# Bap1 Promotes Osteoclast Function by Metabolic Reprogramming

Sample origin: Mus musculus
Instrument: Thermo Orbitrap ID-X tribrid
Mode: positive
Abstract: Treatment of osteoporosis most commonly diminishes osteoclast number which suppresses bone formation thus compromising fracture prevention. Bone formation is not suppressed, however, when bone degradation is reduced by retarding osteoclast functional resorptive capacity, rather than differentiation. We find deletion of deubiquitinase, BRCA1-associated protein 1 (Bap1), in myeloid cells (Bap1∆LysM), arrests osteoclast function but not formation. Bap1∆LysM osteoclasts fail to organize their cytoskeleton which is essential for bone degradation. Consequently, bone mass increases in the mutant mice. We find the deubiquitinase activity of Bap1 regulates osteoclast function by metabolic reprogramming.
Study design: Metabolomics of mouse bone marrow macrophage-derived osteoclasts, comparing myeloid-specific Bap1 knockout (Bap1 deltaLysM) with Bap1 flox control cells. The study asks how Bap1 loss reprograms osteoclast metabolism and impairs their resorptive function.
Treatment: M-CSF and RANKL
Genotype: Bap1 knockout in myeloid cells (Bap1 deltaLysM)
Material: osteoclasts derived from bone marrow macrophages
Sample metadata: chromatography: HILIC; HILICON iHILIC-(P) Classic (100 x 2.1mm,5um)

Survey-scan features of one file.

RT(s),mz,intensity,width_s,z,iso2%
10,115.087,8.3e4,6,-,-
10,83.060,5.2e4,42,-,-
10,72.081,4.0e4,10,-,-
10,109.076,3.3e4,6,-,-
10,276.196,2.8e4,15,-,-
10,179.093,2.6e4,6,-,-
10,113.107,2.5e4,8,-,-
10,112.076,1.3e4,17,-,-
10,98.060,1.1e4,8,-,-
10,142.098,8.3e3,12,-,-
12,125.071,9.6e4,8,-,-
12,102.128,8.5e4,8,-,-
12,137.082,4.1e4,40,-,-
12,110.071,4.0e4,40,-,-
12,125.082,3.7e4,8,-,-
12,170.118,3.6e4,42,-,-
12,352.233,3.5e4,10,-,-
12,104.107,3.1e4,8,-,-
12,131.118,3.0e4,50,-,-
12,134.071,2.7e4,12,-,-
12,122.071,2.6e4,40,-,-
12,145.134,2.5e4,42,-,-
12,111.067,2.3e4,40,-,-
12,126.066,2.1e4,38,-,-
12,149.082,2.1e4,27,-,-
12,239.139,2.1e4,27,-,-
12,114.091,2.0e4,40,-,-
12,383.218,2.0e4,6,-,-
12,111.055,2.0e4,42,-,-
12,112.087,2.0e4,19,-,-
12,129.102,1.9e4,40,-,-
12,84.044,1.8e4,13,-,-
12,113.071,1.8e4,40,-,-
12,138.066,1.8e4,38,-,-
12,126.077,1.8e4,12,-,-
12,86.060,1.5e4,42,-,-
12,110.060,1.5e4,17,-,-
12,87.092,1.5e4,15,-,-
12,148.087,1.5e4,38,-,-
12,163.098,1.5e4,10,-,-
